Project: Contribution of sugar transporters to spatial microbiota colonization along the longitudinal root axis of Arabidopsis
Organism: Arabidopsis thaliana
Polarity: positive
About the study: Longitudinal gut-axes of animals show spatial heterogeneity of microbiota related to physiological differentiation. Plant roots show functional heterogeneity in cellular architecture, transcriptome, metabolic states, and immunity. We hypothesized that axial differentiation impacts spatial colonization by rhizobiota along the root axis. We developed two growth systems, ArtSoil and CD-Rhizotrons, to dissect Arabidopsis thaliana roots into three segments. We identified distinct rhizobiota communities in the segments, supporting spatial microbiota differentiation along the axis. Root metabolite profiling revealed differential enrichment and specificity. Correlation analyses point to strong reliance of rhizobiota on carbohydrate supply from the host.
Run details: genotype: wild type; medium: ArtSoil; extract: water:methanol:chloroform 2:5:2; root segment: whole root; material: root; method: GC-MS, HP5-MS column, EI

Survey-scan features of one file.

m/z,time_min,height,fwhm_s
61.010,13.89,4.1e3,4
138.999,13.89,4.0e3,1
169.033,13.89,3.5e3,1
190.078,13.89,3.3e3,2
97.045,13.89,3.0e3,2
115.002,13.89,2.8e3,2
207.030,13.89,9.1e3,2
348.273,13.89,2.8e3,1
105.030,13.90,3.8e3,2
218.080,13.91,4.8e3,3
285.218,13.96,1.6e4,2
129.036,13.96,1.0e4,2
160.111,13.96,5.6e3,2
117.035,13.96,2.4e4,2
258.219,13.96,1.4e4,2
204.094,13.96,5.3e3,3
174.109,13.97,7.9e3,2
218.100,13.97,8.5e3,2
118.074,13.98,8.7e3,2
191.087,13.98,6.3e3,3
209.127,13.98,4.9e3,2
224.150,13.98,4.6e3,2
117.069,13.99,1.5e4,2
189.074,13.99,4.8e3,4
143.050,13.99,4.5e3,3
133.012,13.99,3.4e3,5
133.046,13.99,2.8e3,4
345.128,13.99,2.7e3,2
333.130,13.99,2.1e4,2
292.128,13.99,1.9e4,2
305.134,13.99,7.3e3,2
129.067,13.99,4.2e3,3
231.111,13.99,3.1e3,3
218.085,14.03,3.9e3,3
316.096,14.07,1.6e4,2
173.060,14.07,7.2e3,2
89.039,14.07,6.0e3,3
172.093,14.07,4.1e3,3
218.080,14.07,3.1e3,2
218.083,14.12,2.7e3,1
379.171,14.14,8.0e3,2
146.073,14.14,7.3e3,3
131.035,14.15,1.3e4,4
231.083,14.16,1.8e4,2
189.075,14.16,7.0e3,3
176.037,14.16,6.2e3,2
113.040,14.16,5.7e3,2
232.084,14.16,5.2e3,2
264.103,14.16,4.7e3,2
172.091,14.16,4.6e3,2
288.104,14.16,4.5e3,2
72.037,14.16,4.1e3,2
163.058,14.16,3.6e3,1
230.090,14.16,3.4e3,2
272.106,14.16,3.4e3,2
156.058,14.16,3.2e3,2
406.147,14.16,2.9e3,2
422.139,14.16,2.9e3,2
184.041,14.16,2.7e3,3
89.040,14.16,2.0e4,2
149.050,14.16,2.0e4,4
117.035,14.16,1.4e4,2
133.012,14.16,1.1e4,2
143.050,14.16,9.4e3,3
101.039,14.16,7.8e3,2
103.054,14.16,7.4e3,3
191.088,14.16,7.1e3,4
130.049,14.16,6.6e3,1
61.011,14.16,4.3e3,3
258.081,14.16,3.1e3,1
214.091,14.16,3.1e3,2
244.111,14.16,3.0e3,3
150.049,14.16,2.9e3,3
127.022,14.16,3.3e3,2
132.039,14.16,2.8e3,2
361.160,14.17,4.3e3,1
110.020,14.17,2.9e3,2
275.108,14.20,3.8e3,2
146.074,14.22,3.0e3,1
243.118,14.23,1.1e4,2
204.094,14.23,7.1e3,2
347.144,14.23,5.2e3,2
133.012,14.23,4.7e3,2
335.146,14.23,1.3e4,2
257.097,14.23,8.8e3,2
83.011,14.23,7.9e3,2
271.113,14.23,6.1e3,2
133.046,14.23,5.7e3,2
292.129,14.23,5.5e3,2
219.093,14.23,5.3e3,5
345.130,14.23,4.5e3,2
317.136,14.23,4.4e3,2
231.116,14.23,4.4e3,2
205.100,14.23,4.2e3,3
163.093,14.23,3.9e3,2
435.178,14.23,3.3e3,2
189.077,14.23,3.1e3,4
203.087,14.23,2.8e3,2
264.104,14.24,3.4e3,2
369.114,14.27,4.1e3,2
221.080,14.27,2.3e4,2
207.028,14.27,1.0e4,2
281.045,14.27,9.7e3,2
295.097,14.27,7.7e3,2
73.122,14.27,5.0e3,3
219.091,14.27,4.4e3,2
355.063,14.27,2.8e3,2
117.035,14.28,6.9e3,2
213.080,14.30,1.9e4,2
130.061,14.30,9.8e3,3
84.026,14.30,3.8e3,2
129.055,14.31,2.5e4,2
227.096,14.31,5.2e3,2
331.152,14.35,7.0e3,2
345.130,14.35,5.6e3,2
81.032,14.35,3.6e3,2
229.098,14.35,3.3e3,2
218.105,14.35,2.0e4,1
129.067,14.35,1.5e4,1
169.065,14.35,1.4e4,2
243.116,14.35,1.3e4,2
189.074,14.35,1.3e4,2
271.112,14.35,8.8e3,2
319.145,14.35,7.6e3,2
133.045,14.35,7.3e3,2
228.064,14.35,6.9e3,1
133.012,14.35,6.8e3,3
143.050,14.35,6.6e3,2
134.041,14.35,6.4e3,3
333.164,14.35,6.2e3,2
467.204,14.35,6.2e3,2
305.135,14.35,5.6e3,2
450.201,14.35,5.1e3,2
203.087,14.35,5.1e3,2
241.072,14.35,4.4e3,2
257.096,14.35,4.2e3,2
435.178,14.35,3.9e3,1
184.038,14.35,3.7e3,2
332.155,14.35,3.5e3,2
347.141,14.35,3.2e3,2
232.091,14.35,3.0e3,3
259.110,14.35,2.7e3,2
231.090,14.36,4.5e3,1
221.081,14.36,4.0e3,2
127.025,14.36,3.6e3,17
244.115,14.36,3.5e3,2
129.034,14.36,1.3e4,2
179.085,14.37,3.6e3,2
245.099,14.37,8.1e3,3
157.029,14.37,2.0e4,2
316.097,14.37,1.7e4,2
157.061,14.37,1.5e4,2
101.037,14.37,2.7e3,3
288.137,14.38,4.4e3,2
364.172,14.41,1.1e4,2
201.095,14.41,3.6e3,2
335.166,14.41,3.2e3,2
277.141,14.41,1.1e4,2
129.034,14.41,8.2e3,2
133.054,14.41,6.8e3,2
173.084,14.41,5.7e3,1
172.092,14.41,4.3e3,3
172.094,14.41,4.4e3,2
231.100,14.41,3.1e3,1
345.129,14.46,6.1e3,2
305.135,14.46,2.2e4,2
89.040,14.46,1.2e4,3
365.156,14.46,9.0e3,2
233.097,14.46,3.4e3,2
299.232,14.46,3.1e3,2
129.067,14.47,2.5e4,2
319.150,14.47,2.3e4,2
117.035,14.47,2.2e4,2
219.109,14.47,1.8e4,1
220.093,14.47,1.6e4,2
204.095,14.47,1.5e4,2
191.087,14.47,1.3e4,2
143.051,14.47,9.8e3,2
229.101,14.47,9.8e3,2
435.174,14.47,7.1e3,2
221.087,14.47,6.9e3,2
169.065,14.47,5.5e3,2
271.077,14.47,5.0e3,1
301.123,14.47,4.5e3,2
85.028,14.47,3.0e3,2
291.120,14.47,2.9e3,3
466.196,14.47,2.8e3,2
133.043,14.47,1.7e4,2
262.123,14.47,1.1e4,2
116.048,14.47,8.5e3,2
361.129,14.47,6.1e3,2
257.098,14.47,5.9e3,2
230.106,14.47,5.3e3,2
215.090,14.47,5.2e3,2
200.064,14.47,4.7e3,2
61.010,14.47,4.4e3,3
150.049,14.47,4.4e3,2
288.128,14.47,4.4e3,2
216.089,14.47,3.3e3,1
127.025,14.47,3.1e3,9
113.029,14.47,3.0e3,2
100.054,14.47,2.4e4,2
100.019,14.47,2.3e4,2
146.078,14.47,2.3e4,1
130.050,14.47,2.0e4,1
171.074,14.47,1.8e4,2
356.144,14.47,1.8e4,2
330.141,14.47,1.6e4,2
317.126,14.47,1.5e4,1
258.103,14.47,1.4e4,2
172.085,14.47,1.2e4,2
190.086,14.47,1.2e4,1
174.067,14.47,1.1e4,2
260.110,14.47,1.1e4,2
132.033,14.47,1.0e4,1
99.036,14.47,9.9e3,2
202.085,14.47,8.7e3,2
246.101,14.47,7.9e3,2
315.118,14.47,7.7e3,1
72.037,14.47,7.3e3,2
318.127,14.47,6.7e3,2
101.045,14.47,6.6e3,2
374.154,14.47,6.3e3,2
203.086,14.47,5.0e3,2
231.097,14.47,5.0e3,2
263.122,14.47,4.7e3,1
175.060,14.47,4.5e3,2
115.062,14.47,4.2e3,1
289.132,14.47,4.1e3,1
71.989,14.47,4.1e3,2
329.133,14.47,4.1e3,2
285.091,14.47,3.9e3,2
86.039,14.47,3.7e3,2
314.110,14.47,3.3e3,1
84.026,14.47,3.1e3,3
115.003,14.47,3.0e3,2
272.098,14.47,2.9e3,1
376.150,14.47,2.7e3,2
303.117,14.48,6.7e3,2
314.113,14.48,2.9e3,2
103.055,14.49,2.2e4,3
263.126,14.49,2.9e3,1
364.171,14.49,8.8e3,2
277.141,14.49,7.6e3,2
504.208,14.51,6.9e3,2
503.208,14.51,1.6e4,2
403.187,14.51,1.4e4,2
404.187,14.51,6.5e3,2
190.086,14.51,4.7e3,1
243.095,14.51,4.5e3,1
405.186,14.51,3.2e3,2
522.225,14.51,3.0e3,2
299.234,14.53,3.9e3,2
160.076,14.53,3.6e3,2
303.113,14.55,5.3e3,2
289.069,14.55,3.2e3,2
129.069,14.55,2.4e4,2
229.103,14.55,9.6e3,2
482.172,14.55,8.6e3,2
231.086,14.55,6.8e3,2
230.107,14.55,4.7e3,2
201.107,14.55,3.1e3,2
236.067,14.55,1.1e4,2
146.020,14.55,4.5e3,2
206.095,14.56,1.1e4,3
203.088,14.56,4.2e3,2
435.178,14.56,2.9e3,2
332.165,14.56,2.8e3,2
129.034,14.57,5.7e3,5
169.064,14.57,3.3e3,3
295.112,14.57,1.4e4,2
178.077,14.57,2.8e3,2
203.086,14.58,3.2e3,1
163.057,14.58,2.9e3,3
134.052,14.58,3.5e3,1
377.155,14.58,2.9e3,2
318.143,14.61,1.2e4,2
432.187,14.61,4.6e3,2
433.192,14.62,3.2e3,2
131.065,14.62,1.1e4,1
265.106,14.62,3.9e3,2
247.112,14.62,3.0e3,2
191.087,14.62,2.5e4,2
305.136,14.62,2.5e4,2
201.102,14.62,2.1e4,2
307.149,14.62,1.7e4,2
83.048,14.62,1.7e4,2
216.085,14.62,1.5e4,2
221.081,14.62,1.4e4,2
233.120,14.62,1.1e4,2
163.066,14.62,1.1e4,2
143.049,14.62,1.0e4,2
306.138,14.62,1.0e4,2
150.050,14.62,9.0e3,2
269.120,14.62,7.8e3,2
365.175,14.62,7.3e3,2
278.140,14.62,7.0e3,2
134.044,14.62,6.1e3,3
466.215,14.62,6.0e3,2
344.143,14.62,5.8e3,2
210.091,14.62,5.8e3,2
464.205,14.62,5.6e3,2
323.149,14.62,5.1e3,2
145.056,14.62,4.2e3,2
91.051,14.62,4.0e3,2
243.102,14.62,4.0e3,2
331.147,14.62,3.6e3,2
247.108,14.62,3.5e3,2
333.147,14.62,3.2e3,2
135.041,14.62,3.0e3,3
273.108,14.62,2.9e3,1
279.137,14.62,2.8e3,2
113.040,14.62,2.8e3,2
259.112,14.62,2.7e3,2
101.004,14.62,2.7e3,1
133.011,14.63,2.2e4,2
277.141,14.63,1.8e4,2
274.123,14.63,1.6e4,2
364.171,14.63,1.4e4,2
374.156,14.63,1.1e4,2
100.056,14.63,1.1e4,2
232.110,14.63,9.8e3,2
262.124,14.63,8.7e3,2
300.138,14.63,8.5e3,2
343.139,14.63,8.5e3,2
244.113,14.63,8.1e3,2
376.168,14.63,7.5e3,2
114.035,14.63,7.2e3,2
101.040,14.63,6.9e3,2
207.030,14.63,6.2e3,2
151.039,14.63,5.5e3,2
203.091,14.63,5.4e3,2
72.038,14.63,5.3e3,2
172.092,14.63,5.2e3,2
234.104,14.63,5.2e3,2
246.102,14.63,5.1e3,2
186.089,14.63,4.7e3,2
215.085,14.63,4.5e3,2
142.063,14.63,4.3e3,2
245.108,14.63,4.0e3,2
222.082,14.63,3.9e3,2
268.112,14.63,3.9e3,2
128.053,14.63,3.8e3,2
102.041,14.63,3.7e3,2
256.112,14.63,3.7e3,2
270.121,14.63,3.5e3,2
332.161,14.63,3.5e3,2
82.028,14.63,3.4e3,2
358.162,14.63,3.4e3,2
345.146,14.63,3.3e3,2
169.067,14.63,3.2e3,2
86.041,14.63,3.2e3,2
69.028,14.63,2.8e3,1
448.208,14.63,2.7e3,2
115.043,14.63,3.3e3,1
333.142,14.63,2.8e3,2
156.117,14.68,9.6e3,2
244.083,14.68,3.8e3,1
317.219,14.68,3.2e3,2
174.109,14.68,7.9e3,2
273.108,14.69,6.5e3,2
303.114,14.70,1.2e4,2
133.055,14.71,5.6e3,2
406.169,14.71,3.0e3,2
206.098,14.71,5.5e3,1
131.035,14.71,7.3e3,6
243.108,14.71,5.4e3,1
203.088,14.71,4.3e3,2
221.083,14.71,2.9e3,3
231.090,14.71,2.8e3,2
218.106,14.72,2.3e4,1
191.088,14.72,1.6e4,2
361.161,14.72,1.3e4,2
189.074,14.72,1.2e4,1
450.202,14.72,8.4e3,2
129.067,14.72,8.2e3,2
219.101,14.72,7.0e3,2
169.065,14.72,6.3e3,2
133.012,14.72,5.7e3,3
467.205,14.72,5.5e3,1
228.063,14.72,5.0e3,1
241.072,14.72,4.7e3,2
333.165,14.72,4.5e3,1
143.050,14.72,4.3e3,2
257.099,14.72,4.1e3,2
232.092,14.72,3.8e3,2
127.023,14.72,3.2e3,21
259.112,14.72,3.0e3,1
331.149,14.72,3.9e3,2
117.034,14.75,2.4e4,3
299.235,14.75,1.3e4,2
210.162,14.77,2.9e3,1
324.150,14.77,4.3e3,2
235.112,14.77,2.7e3,2
130.066,14.78,5.5e3,3
191.086,14.78,4.4e3,2
160.076,14.78,2.2e4,2
103.055,14.78,1.5e4,2
89.040,14.78,9.7e3,2
189.073,14.78,9.2e3,2
